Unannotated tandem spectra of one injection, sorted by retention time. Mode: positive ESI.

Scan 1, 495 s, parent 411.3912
strong (>30%): 109.1023
medium (5-30%): 127.1134 110.1083 184.8972 79.0563 393.3930
weak (<5%): 343.8588 125.1310 181.0900 187.0292 123.0855 169.0374 177.0534 198.9110 113.0620 165.1235 211.0440 289.1340

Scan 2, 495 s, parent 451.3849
strong (>30%): 451.3860
medium (5-30%): 305.1132 128.9585 357.8560 436.4279 138.1307 169.0169 283.1863 170.9734 449.1888 139.1165 301.1519 120.0820 190.1677 170.0389 191.0221 117.0931 318.9995

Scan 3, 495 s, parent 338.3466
strong (>30%): 338.3493
medium (5-30%): 223.2084 97.1060 303.3085 321.3247 184.1723 192.8642 111.0837 114.0962 151.1453 135.1093 107.0897 225.2299 140.1182 155.0021 156.1369 200.9530 121.1035

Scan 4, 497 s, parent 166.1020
strong (>30%): 166.1007 124.0897
medium (5-30%): 148.0881 107.0613 149.0747 125.0920
weak (<5%): 125.0787 118.9025 109.0752 140.0325 83.0646 149.0970 164.0705 151.0000 157.9626

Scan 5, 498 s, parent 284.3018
strong (>30%): 284.2989
weak (<5%): 97.1052 169.0907 281.9131 87.9804 233.9139 252.1314 216.9266 235.9018 246.9075 80.9486 261.8974 107.0865 226.1097 279.9047 159.0950 123.0463 149.1298

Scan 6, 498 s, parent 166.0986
strong (>30%): 166.1003 124.0890
medium (5-30%): 107.0592 125.0884
weak (<5%): 148.0991 85.0372 121.1044 149.0821 83.0601 123.0806 125.0679

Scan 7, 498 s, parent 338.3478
strong (>30%): 338.3485
medium (5-30%): 97.0954 109.1020 156.1385 128.1106 254.1377 205.9496 283.2851 81.0724 85.1032 128.9617 238.8969 298.3221 98.1057 148.1897 209.1964 93.0715 223.2077

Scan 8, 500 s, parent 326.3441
strong (>30%): 326.3476
medium (5-30%): 284.3003 170.0665 177.0895 279.9070 120.9947 203.0340 90.9765 239.1524 158.9658 190.0207 184.8862 203.9094 267.1144 282.8142 266.1600 309.1727
weak (<5%): 267.2721

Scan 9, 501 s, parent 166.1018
strong (>30%): 166.1000 124.0893
medium (5-30%): 125.0744 148.0885 107.0601
weak (<5%): 149.0746 81.0469 150.0657 98.0719 135.1089 151.0147 126.0779 109.0787 150.0906 82.0258 123.8359

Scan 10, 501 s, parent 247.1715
strong (>30%): 124.0903
medium (5-30%): 125.0919 206.1467 190.0998 247.1739 124.0476
weak (<5%): 107.0468 83.0626 123.9888 190.0246 142.9542 148.0913 149.0731 163.1066 141.0701 108.0600 145.9360 189.1148

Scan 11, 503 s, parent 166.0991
strong (>30%): 166.1011 124.0892
medium (5-30%): 125.0733 148.0892 125.0917
weak (<5%): 107.0634 120.0810 85.0407 83.0639 123.0816 150.9896 109.0659 150.8347 84.0488 124.0553 140.1150

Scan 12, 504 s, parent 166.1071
strong (>30%): 124.0894
medium (5-30%): 125.0749 148.0927 120.0804
weak (<5%): 84.0467 150.0570 107.0666 126.0728 149.0263 123.0948

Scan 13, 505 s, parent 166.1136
strong (>30%): 124.0900
medium (5-30%): 125.0732 123.0931 84.0467 148.0905
weak (<5%): 107.0607 149.0377 151.0228 149.0898 82.0264 126.0569 140.0886 120.0776 83.0645 81.0447 126.1084

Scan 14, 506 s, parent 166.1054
strong (>30%): 124.0899
medium (5-30%): 125.0885 148.0920
weak (<5%): 148.0497 149.0896 83.0557 107.0615 126.0721 120.0846 124.0663 149.0703 150.0833 139.0916 82.0294

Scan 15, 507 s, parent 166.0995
strong (>30%): 166.1017 124.0900
medium (5-30%): 84.0463 148.0920 125.0866
weak (<5%): 123.0958 150.0781 95.0854 126.0833 97.0760 83.0639 126.1177

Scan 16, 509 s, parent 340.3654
strong (>30%): 340.3642
medium (5-30%): 338.1159
weak (<5%): 338.7013 169.0373 173.9886 338.3569 88.0781 162.8978 188.1248 271.0597 309.2647 337.9855 158.9644 246.9232 109.1065 283.1805 321.1304 252.8729

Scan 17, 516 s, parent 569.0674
strong (>30%): 226.9540 184.8868 117.0902 566.5643 561.0579 186.1198 175.1293 195.9725 388.9969 286.8617 313.2068 440.0957 87.9779 267.1673 567.5553 480.2541 81.0387 90.9764

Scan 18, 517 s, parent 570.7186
strong (>30%): 570.7162
medium (5-30%): 244.1660 302.2177 563.7217 184.8896 200.9523 233.1689 568.5636 81.0295 186.1265
weak (<5%): 233.0314 322.1963 247.8311 534.4041 117.0924 175.1644 300.2912 465.7563

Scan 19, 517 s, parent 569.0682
strong (>30%): 215.1493 282.2835 184.8849 496.3266 117.0930 233.1716 274.1772 187.1200 310.3097 135.0753 438.8019 196.0771 234.0260 115.0742 430.2889 226.9374 234.1733 311.3188

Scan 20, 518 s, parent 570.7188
strong (>30%): 570.7203
medium (5-30%): 186.1245 117.0911 175.1336 81.0308 568.5761 215.1490 302.7072 563.3910
weak (<5%): 284.8143 487.3413 215.1282 228.8071 389.9083 300.3015 542.2830 184.8867 242.1893

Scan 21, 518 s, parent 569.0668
strong (>30%): 81.0320 117.0904 157.1025 563.0346 517.5637 228.8240 305.8634 546.7856 282.2813 320.1560 535.1306 566.5599
medium (5-30%): 226.9566 247.8302 226.2479 285.8203 439.1997 471.3900

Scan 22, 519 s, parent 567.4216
strong (>30%): 186.1223 282.2815 564.3757 310.3028 565.2673 215.1457 233.1739 244.1628 175.1396 117.0921
medium (5-30%): 282.2155 338.1035 90.9737 226.9508 185.1471 565.3911 476.4730 565.5880

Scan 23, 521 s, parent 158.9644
strong (>30%): 90.9771
medium (5-30%): 151.9859

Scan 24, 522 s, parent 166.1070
strong (>30%): 124.0872
medium (5-30%): 125.0901 107.0613 125.0759 148.0870
weak (<5%): 83.0616 160.0287 84.0434 137.9639 123.0909 105.0565 149.0925 124.0478 109.0586

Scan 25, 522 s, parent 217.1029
strong (>30%): 217.1064
medium (5-30%): 80.9478 90.9833 158.9651 92.0630 176.0834
weak (<5%): 150.0621 199.0839

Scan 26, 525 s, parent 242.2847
strong (>30%): 242.2813
medium (5-30%): 85.0985 238.8850 187.1462

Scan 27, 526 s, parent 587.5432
strong (>30%): 587.5485
medium (5-30%): 184.8907 175.1346 585.4662 244.1630 117.0938 585.4370 157.1047 273.2233 235.9670 195.9700 298.9247 305.8713 431.3882 299.1109 299.1422 550.5485 247.8282

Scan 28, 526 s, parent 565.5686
strong (>30%): 282.2790 310.3122 565.5624 563.3884
medium (5-30%): 299.3122 309.3278 311.3174 185.8846 562.3436 284.8104 184.8829 346.7881 563.2779 158.9605 281.2896 563.3182 236.9731 294.9327

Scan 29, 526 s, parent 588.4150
strong (>30%): 117.0915 175.1335 352.8040 215.1526 81.0327 184.8866 273.1918 291.2119 247.8274 368.9445 305.8763 181.0870 352.8970 494.8947 505.3563 331.9409 233.1742 519.4411

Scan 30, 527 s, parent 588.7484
strong (>30%): 186.1223 302.2058 81.0317 233.1777 342.2301 494.9043 299.1386 574.3939 117.0932 175.1293 284.8168 582.7083 226.9571 247.8262 331.2318 487.3141 197.1166
medium (5-30%): 184.8880

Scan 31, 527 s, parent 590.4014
strong (>30%): 590.4014 587.5523 588.5562
medium (5-30%): 117.0919 186.1262 588.3878 215.1438 81.0310 273.1847 233.1768
weak (<5%): 184.8885 588.8727 228.8172 587.4847 588.2258 291.2134 409.2658 331.2418

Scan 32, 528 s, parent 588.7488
strong (>30%): 81.0312 175.1313 215.1462 117.0890 267.1772 244.1683 302.2117 313.2011 186.1255
medium (5-30%): 371.2512 233.1762 424.6609 337.1066 248.8404 467.3084 583.4103 244.1452 302.7101

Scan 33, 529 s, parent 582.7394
strong (>30%): 117.0890 233.1734 186.1263 320.8728 228.8229 337.1011 303.9284 284.8308 185.1143 175.1384 417.2256 208.8911 244.1697 75.0454 86.0970 264.2674 90.9774 184.8882

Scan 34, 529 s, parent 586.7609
strong (>30%): 117.0911 186.1254 81.0302 215.1450 175.1322 273.1838 583.3746
medium (5-30%): 233.1758 583.8690 560.9839 213.9766 429.2817 170.0328 184.8825 582.6586 439.2841 527.8465 389.6944

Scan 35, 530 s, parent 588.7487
strong (>30%): 117.0896 81.0302 186.1237 99.0816 244.1652 175.1320
medium (5-30%): 115.0763 215.1545 248.1730 273.1817 286.8610 342.2375 233.1754 267.1725 184.8895 305.8774 585.5040 586.4645

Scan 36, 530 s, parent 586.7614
strong (>30%): 117.0909 215.1522 186.1205 175.1326 81.0289 583.3947 284.8112 273.1896 494.8997 247.8290 267.1788 244.1677 299.1424 582.1614 235.9670 302.2088 545.3672 118.0893

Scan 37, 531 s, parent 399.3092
strong (>30%): 399.3086
medium (5-30%): 397.2774 233.0246 353.2402 298.1235 333.1006 397.1822 161.0801 193.0138 354.7829 128.9532 169.0288 263.9503 137.0602 336.9018
weak (<5%): 284.8126 285.7785 166.0520

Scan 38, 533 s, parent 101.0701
strong (>30%): 101.0711
medium (5-30%): 83.0874
weak (<5%): 82.0683 97.9950

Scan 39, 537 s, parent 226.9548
strong (>30%): 90.9769 158.9642
medium (5-30%): 108.9913 209.1014 172.1100 124.0739 162.9921

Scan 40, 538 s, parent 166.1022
strong (>30%): 166.0982 124.0869
medium (5-30%): 125.0708 125.0889 148.0866
weak (<5%): 83.0610 148.0735 149.0865 126.0733 85.0395 109.0009 137.1089 121.1051 126.0513 123.0780 119.9619 124.0579

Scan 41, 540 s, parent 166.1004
strong (>30%): 124.0865 166.0981
medium (5-30%): 148.0912 125.0738
weak (<5%): 81.0432 84.0441 125.0900 134.0755 149.0911 108.0516 83.0592 107.0596 149.0693 126.0671 150.0638 121.0286

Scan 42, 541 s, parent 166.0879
strong (>30%): 124.0872
medium (5-30%): 125.0797 148.0873 107.0595
weak (<5%): 83.0596 81.0386 149.0951 108.0567 84.0452 108.0048 138.0946 158.0381 123.0914 138.1295 147.0850 122.0607

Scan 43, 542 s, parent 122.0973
strong (>30%): 122.0962
medium (5-30%): 82.0645 105.0706 107.0567 120.0041 83.0608

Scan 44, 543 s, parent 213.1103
strong (>30%): 213.1132
medium (5-30%): 194.1335 197.1320 111.0394 195.0128
weak (<5%): 155.0766

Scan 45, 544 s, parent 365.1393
strong (>30%): 365.1397
medium (5-30%): 226.9503 90.9770 363.1658 184.8890 163.0808 167.1331 235.9713 316.9718 170.9626 256.7286 227.9549 168.0312 226.9228 111.0450 230.9874 311.9650 252.8782

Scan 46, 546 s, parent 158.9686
strong (>30%): 90.9770
medium (5-30%): 144.0911 158.9653

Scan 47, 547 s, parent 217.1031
strong (>30%): 217.1046
medium (5-30%): 90.9773 80.9477
weak (<5%): 174.1030 200.1186 201.1174 187.1034 178.1441 177.1089 173.0919

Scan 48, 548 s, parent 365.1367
strong (>30%): 365.1345 90.9763
medium (5-30%): 158.9672 226.9572 184.8870 227.9502 144.0410 250.1465 107.0821 309.0966 213.9152 152.0116 213.9787 333.1320 328.2136 80.9479 111.0782 163.0372

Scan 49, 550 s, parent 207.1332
strong (>30%): 165.1110 190.0967 124.0891 166.0958 148.0862
medium (5-30%): 147.0500 190.0551 178.0969 179.1142 150.0651 82.9449 161.1030 147.0921 166.1279 149.1025 165.0172 150.0485 80.9469

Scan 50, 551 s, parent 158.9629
strong (>30%): 90.9764
medium (5-30%): 158.9663 117.9709
weak (<5%): 133.1023

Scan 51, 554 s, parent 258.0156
strong (>30%): 90.9758
medium (5-30%): 104.0090 147.0143 155.9625 137.0963 175.0889 89.9382
weak (<5%): 190.0173

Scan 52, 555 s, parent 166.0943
strong (>30%): 124.0872
medium (5-30%): 125.0830 84.0444 148.0869
weak (<5%): 149.0638 107.0591 82.0263 80.9472 149.0916 151.0128 82.0666 109.0079 123.0895 126.0557 110.0504 124.0297 85.0417 121.0769

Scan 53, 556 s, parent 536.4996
strong (>30%): 518.4949 262.2540 282.2780
medium (5-30%): 519.4954 236.2416 263.2572 250.2533 520.4911 500.4324 233.0233 237.2424 534.3040 534.4056 191.0160 227.0274 300.3143 282.3078 518.4183

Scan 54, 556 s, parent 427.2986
strong (>30%): 427.3004 90.9763
medium (5-30%): 226.9482 425.2133 80.9522 184.8909 300.9677 124.0414 247.1060 158.9686 169.0290 191.1026 199.0608 249.0286 228.9546 87.9772 251.1075 314.9594

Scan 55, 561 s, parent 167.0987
strong (>30%): 124.0875
medium (5-30%): 125.0761 167.0974 84.0456
weak (<5%): 85.0398 149.0776 150.0695 109.0671 83.0612 123.0908 151.0138 152.0051 148.1148 94.0707 150.1026

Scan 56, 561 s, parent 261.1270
strong (>30%): 261.1307
medium (5-30%): 231.1456 189.1029 216.0140 119.0805 150.0990 158.9527 218.1638 243.1250 125.0193 135.0060 105.0034 242.1592
weak (<5%): 173.9812 210.9167 245.1523 258.9901

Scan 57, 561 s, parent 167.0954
strong (>30%): 124.0869
medium (5-30%): 167.0987 125.0866 151.0094 125.0623
weak (<5%): 111.0601 151.0478 84.0625 107.0482 126.0802 85.0385 149.0617 84.0440 83.0600 125.8799

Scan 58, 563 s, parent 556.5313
strong (>30%): 538.5192 554.3560 553.3515 536.5068 554.4293 539.5309 226.9525 264.2710 352.8969 300.2865 265.2731
medium (5-30%): 520.5171 553.2761 252.2668 239.2368 553.6459 191.0128 324.9384

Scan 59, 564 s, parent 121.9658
strong (>30%): 121.9664
medium (5-30%): 90.9373

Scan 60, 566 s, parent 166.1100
strong (>30%): 124.0876
medium (5-30%): 125.0712 150.0657
weak (<5%): 107.0583 108.8553 148.0915 138.1022 81.0350 151.0103 84.0426 122.0676

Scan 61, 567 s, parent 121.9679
strong (>30%): 121.9644
medium (5-30%): 94.0503 107.0697 95.0587 103.9535 98.9482

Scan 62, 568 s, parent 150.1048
strong (>30%): 150.1028
medium (5-30%): 91.0584 80.9504 92.0476 133.0779 131.0655 109.1003 111.0944 141.0713 109.0755 105.0353

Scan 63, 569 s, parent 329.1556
strong (>30%): 329.1575
medium (5-30%): 90.9769 158.9642 137.0588 197.0777 253.1435 207.1206 285.1198 132.0915 269.1254 165.1170 87.0440 212.1327 108.9867 110.9846 256.1260 162.9994 183.0613

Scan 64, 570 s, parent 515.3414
strong (>30%): 513.2810 513.2277 399.9365 263.9575 512.3082 283.2743 469.3135 412.3463 512.4942 513.5172 77.8946 329.2055 378.9160 104.9927 149.1282 312.1501 341.1702 437.2159

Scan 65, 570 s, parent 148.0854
strong (>30%): 123.9643 148.0849
medium (5-30%): 124.9662 133.9581 134.9621 104.0048
weak (<5%): 131.0524

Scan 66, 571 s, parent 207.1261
strong (>30%): 207.1247 165.1133 124.0879
medium (5-30%): 166.0939 167.0949 83.0607 150.0671 125.0921 148.0889 164.1104 123.0779 149.0900 166.1362 166.0722 188.1163 124.0695

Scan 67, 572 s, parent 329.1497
strong (>30%): 90.9763 207.1209 158.9658
medium (5-30%): 195.9750 137.0540 176.0505 285.1734 327.3707 104.9934 191.0698 240.2645 208.1301 327.1895 162.9955 149.0613 281.0997 148.0110 272.0758

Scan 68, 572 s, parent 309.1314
strong (>30%): 309.1315
medium (5-30%): 171.0372 307.1630 223.0916 261.0830 139.0709 128.9758 297.7118 270.2711 292.1439
weak (<5%): 162.9884 169.0439 213.9868 289.1078 299.6824 128.0359 263.9650

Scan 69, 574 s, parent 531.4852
strong (>30%): 531.4885 226.9500 158.9627
medium (5-30%): 529.3710 90.9769 436.9419 184.8894 437.9583 511.3914 282.8702
weak (<5%): 369.9435 432.9717 243.2927 264.1951 516.4993 529.2631 312.0349 514.9782

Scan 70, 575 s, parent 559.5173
strong (>30%): 559.5204
medium (5-30%): 226.9573 191.0131 555.8002 158.9667 284.9584 203.1264 184.8884 557.3004 101.0708 515.3247 516.3178 556.3486 237.1148 394.1246 503.2858 319.2055 556.3965

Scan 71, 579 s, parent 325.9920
strong (>30%): 158.9636 90.9759
medium (5-30%): 191.0175 309.2359 195.9751 190.0170 192.0737 82.9434 101.0480 103.9994 179.0711 209.9170 323.2957 181.0944 117.0674 190.9024 203.0479 213.8786

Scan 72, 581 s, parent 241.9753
strong (>30%): 85.1058 105.0677 75.0561 107.9675 211.1151 192.0041 177.9748 87.9768 195.9773 210.8885 216.0927 227.1303 173.9899 183.9519 188.1169

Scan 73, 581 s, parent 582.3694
strong (>30%): 582.3696 467.9178
medium (5-30%): 399.9261 195.9681 579.5080 101.0711 235.9633 234.0331 235.9870 226.9580 221.1387 369.9435 140.9711 183.0117 467.0299 580.3820 175.1353 268.9778

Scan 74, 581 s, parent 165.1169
strong (>30%): 124.0867
medium (5-30%): 108.0069 125.0807 137.0935 81.0419
weak (<5%): 148.0883 123.0385 83.0590 122.0754 119.9730 124.1296 107.0596 118.0693

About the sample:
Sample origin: Homo sapiens
Acquired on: impact
Method: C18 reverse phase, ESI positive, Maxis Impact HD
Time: day 6
Clinical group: healthy
Material: feces
Extract: ethanol-water (9:1)
Study: Malawi Legume Study
Keywords: Stool, metabolomics
